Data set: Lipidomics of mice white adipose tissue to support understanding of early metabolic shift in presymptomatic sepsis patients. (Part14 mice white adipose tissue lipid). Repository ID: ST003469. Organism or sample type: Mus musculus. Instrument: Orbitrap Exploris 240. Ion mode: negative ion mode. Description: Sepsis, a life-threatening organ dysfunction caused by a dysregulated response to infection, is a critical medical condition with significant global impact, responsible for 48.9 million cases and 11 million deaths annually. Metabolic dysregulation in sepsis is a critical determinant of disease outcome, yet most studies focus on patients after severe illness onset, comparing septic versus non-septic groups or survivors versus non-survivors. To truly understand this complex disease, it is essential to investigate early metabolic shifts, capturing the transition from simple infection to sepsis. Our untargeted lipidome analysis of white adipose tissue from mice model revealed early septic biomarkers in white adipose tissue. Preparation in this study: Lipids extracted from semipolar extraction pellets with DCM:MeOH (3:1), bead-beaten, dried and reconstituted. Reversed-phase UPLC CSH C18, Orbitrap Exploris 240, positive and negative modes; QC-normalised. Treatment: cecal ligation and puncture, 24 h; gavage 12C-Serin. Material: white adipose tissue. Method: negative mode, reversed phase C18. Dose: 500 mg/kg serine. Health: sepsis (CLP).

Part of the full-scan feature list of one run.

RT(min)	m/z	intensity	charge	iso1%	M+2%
4.39	934.066	3.4e5	1	73	60
4.39	975.967	2.0e5	1	75	-
4.39	849.111	2.0e5	1	67	58
4.39	912.014	1.9e5	1	91	-
4.39	731.066	1.8e5	1	61	64
4.39	973.971	1.5e5	1	70	-
4.39	779.115	1.4e5	1	78	83
4.39	939.012	1.3e5	1	43	-
4.39	950.117	1.2e5	-	-	-
4.40	930.061	2.8e5	1	67	54
4.40	949.119	1.2e5	-	-	-
4.41	903.980	8.4e5	1	78	-
4.41	940.089	3.2e5	-	-	-
4.41	255.822	1.6e5	-	-	-
4.41	879.120	1.4e5	1	66	-
4.41	869.009	1.4e5	1	64	-
4.43	803.105	1.0e6	1	74	60
4.43	907.976	8.2e5	1	52	-
4.43	871.007	2.0e5	1	57	-
4.43	879.037	1.3e5	-	-	-
4.43	942.086	1.3e5	-	-	-
4.44	822.062	3.1e5	1	38	-
4.44	792.143	1.5e5	-	-	-
4.44	910.971	1.3e5	-	-	-
4.45	818.066	1.2e6	-	-	-
4.45	875.142	9.4e5	1	78	56
4.45	820.064	8.3e5	-	-	-
4.45	888.011	5.7e5	1	62	43
4.45	886.013	4.1e5	1	77	-
4.45	828.095	4.0e5	1	63	59
4.45	824.145	3.4e5	1	68	59
4.45	717.104	2.3e5	1	64	40
4.45	371.066	1.9e5	-	-	-
4.45	721.147	1.6e5	1	46	-
4.45	858.070	1.4e5	1	52	-
4.45	203.074	1.4e5	-	-	-
4.45	653.089	1.4e5	-	-	-
4.45	201.071	1.3e5	-	-	-
4.45	846.011	1.2e5	-	-	-
4.46	797.126	6.4e5	-	-	-
4.46	799.139	5.9e5	-	-	-
4.46	297.047	2.3e5	-	-	-
4.46	770.149	1.7e5	-	-	-
4.47	780.045	6.1e5	1	78	49
4.47	1188.251	5.0e5	1	99	72
4.47	203.087	4.1e5	-	-	-
4.47	779.047	3.3e5	-	-	-
4.47	718.995	3.0e5	1	48	96
4.47	772.026	2.9e5	1	63	-
4.47	776.972	2.2e5	1	48	-
4.47	739.010	1.7e5	-	-	-
4.47	1323.143	1.4e5	-	-	-
4.47	771.148	1.4e5	-	-	-
4.47	1026.161	1.4e5	1	88	-
4.48	788.075	1.1e6	1	70	83
4.48	639.128	7.9e5	1	65	41
4.48	593.122	7.3e5	1	57	27
4.48	824.004	6.6e5	1	64	92
4.48	761.997	5.0e5	1	51	-
4.48	815.972	4.3e5	1	65	45
4.48	1097.201	4.2e5	1	97	102
4.48	1187.250	3.9e5	-	-	-
4.48	813.975	3.8e5	1	81	-
4.48	722.050	3.7e5	1	59	37
4.48	683.135	3.6e5	1	53	52
4.48	834.034	3.2e5	1	69	54
4.48	778.050	2.8e5	-	-	-
4.48	746.026	2.5e5	1	44	68
4.48	778.967	2.5e5	1	35	37
4.48	1324.143	2.2e5	1	79	65
4.48	729.025	2.2e5	1	60	90
4.48	1332.175	1.9e5	1	117	-
4.48	521.082	1.7e5	-	-	-
4.48	801.047	1.7e5	1	55	63
4.48	751.968	1.7e5	1	46	-
4.48	805.077	1.6e5	1	44	-
4.48	868.048	1.5e5	-	-	-
4.48	791.007	1.4e5	-	-	-
4.48	866.051	1.4e5	-	-	-
4.48	797.027	1.3e5	-	-	-
4.48	739.051	1.2e5	-	-	-
4.49	798.099	4.6e5	1	68	49
4.49	786.998	3.2e5	1	58	73
4.49	769.148	2.7e5	-	-	-
4.49	638.833	1.4e5	-	-	-
4.49	737.010	1.3e5	-	-	-
4.50	695.130	6.2e5	1	46	33
4.50	714.054	4.7e5	1	47	68
4.50	953.121	3.7e5	1	86	81
4.50	695.994	1.4e5	-	-	-
4.51	704.025	4.4e5	1	52	92
4.51	717.298	2.5e5	1	37	-
4.51	534.302	1.7e5	-	-	-
4.52	768.295	6.7e5	1	34	-
4.52	542.158	1.6e5	-	-	-
4.52	544.155	1.3e5	-	-	-
4.54	346.177	3.3e5	1	18	-
4.55	341.049	2.2e5	1	17	-
4.55	263.889	1.3e5	-	-	-
4.56	219.845	6.3e5	-	-	-
4.56	221.842	4.1e5	-	-	-
4.56	257.819	1.6e5	-	-	-
4.58	210.950	3.7e5	-	-	-
4.59	209.834	1.9e5	-	-	-
4.60	789.143	2.2e5	1	74	56
4.60	519.103	1.6e5	1	50	34
4.60	734.018	1.5e5	-	-	-
4.61	736.016	1.4e5	-	-	-
4.63	725.121	1.7e5	1	59	31
4.65	744.047	2.6e5	1	60	70
4.65	669.120	1.6e5	1	58	31
4.66	848.058	5.1e5	1	78	88
4.66	829.134	2.5e5	1	68	56
4.67	858.087	4.3e5	1	83	61
4.68	207.837	5.6e5	-	-	-
4.69	205.840	5.2e5	-	-	-
4.69	215.868	3.6e5	-	-	-
4.69	303.939	1.6e5	-	-	-
4.72	704.026	3.7e5	1	50	85
4.73	695.129	3.8e5	1	55	43
4.73	714.054	2.7e5	1	63	64
4.74	921.030	7.1e5	-	-	-
4.76	889.050	5.0e5	-	-	-
4.76	943.067	4.5e5	-	-	-
4.76	945.067	4.3e5	1	47	-
4.76	880.060	3.2e5	1	69	-
4.76	789.144	2.7e5	-	-	-
4.76	908.059	2.5e5	-	-	-
4.77	953.098	3.7e5	-	-	-
4.77	952.095	3.6e5	-	-	-
4.77	970.100	3.2e5	-	-	-
4.78	919.032	7.0e5	-	-	-
4.78	828.196	6.5e5	-	-	-
4.78	847.087	3.7e5	-	-	-
4.78	733.063	2.5e5	-	-	-
4.79	886.116	8.4e5	1	70	49
4.79	878.158	7.2e5	1	41	-
4.79	201.071	6.2e5	-	-	-
4.79	243.053	5.1e5	-	-	-
4.79	915.191	4.5e5	-	-	-
4.79	783.188	4.2e5	-	-	-
4.79	911.069	3.5e5	-	-	-
4.79	731.066	3.5e5	-	-	-
4.79	909.065	3.2e5	-	-	-
4.79	906.062	3.2e5	-	-	-
4.79	227.494	3.1e5	-	-	-
4.79	923.141	3.1e5	-	-	-
4.79	918.168	2.3e5	-	-	-
4.79	570.847	1.9e5	-	-	-
4.80	857.115	5.9e5	1	71	74
4.80	804.100	5.8e5	-	-	-
4.80	581.140	4.7e5	-	-	-
4.80	871.184	4.7e5	1	73	-
4.80	849.085	4.2e5	-	-	-
4.80	805.293	4.1e5	-	-	-
4.80	837.174	3.8e5	-	-	-
4.80	960.072	3.6e5	-	-	-
4.80	200.802	2.9e5	-	-	-
4.80	507.121	2.8e5	-	-	-
4.80	847.207	2.5e5	-	-	-
4.80	941.146	2.4e5	-	-	-
4.80	971.100	2.4e5	-	-	-
4.80	297.153	2.3e5	-	-	-
4.81	203.074	5.5e5	-	-	-
4.81	838.175	3.9e5	1	75	-
4.81	847.161	3.2e5	-	-	-
4.81	201.052	3.0e5	-	-	-
4.81	972.099	2.9e5	-	-	-
4.82	848.088	2.5e5	-	-	-
4.82	881.062	2.2e5	-	-	-
4.83	905.062	4.5e5	-	-	-
4.83	900.118	2.1e5	-	-	-
4.84	944.066	5.7e5	-	-	-
4.84	924.143	1.4e5	-	-	-
4.85	897.081	1.1e6	1	40	14
4.85	918.032	7.4e5	-	-	-
4.85	942.067	5.9e5	-	-	-
4.85	890.092	3.5e5	-	-	-
4.85	915.089	1.9e5	-	-	-
4.85	954.093	1.8e5	-	-	-
4.86	484.305	8.7e5	1	29	-
4.86	922.028	6.4e5	1	63	-
4.86	907.060	5.3e5	-	-	-
4.86	984.115	1.3e5	-	-	-
4.87	920.030	9.0e5	-	-	-
4.88	768.295	3.3e5	1	33	-
4.90	695.129	5.1e5	1	47	34
4.91	704.026	4.4e5	1	48	98
4.91	714.054	3.4e5	1	57	73
4.91	708.021	1.5e5	-	-	-
4.95	948.118	2.3e5	1	80	72
4.95	975.021	2.1e5	-	-	-
4.95	974.020	2.1e5	-	-	-
4.95	203.074	2.0e5	-	-	-
4.95	787.147	1.5e5	1	71	-
4.95	985.051	1.3e5	-	-	-
4.96	903.980	1.1e6	1	79	-
4.96	857.131	7.9e5	-	-	-
4.96	779.116	7.9e5	1	75	94
4.96	858.132	7.2e5	1	84	37
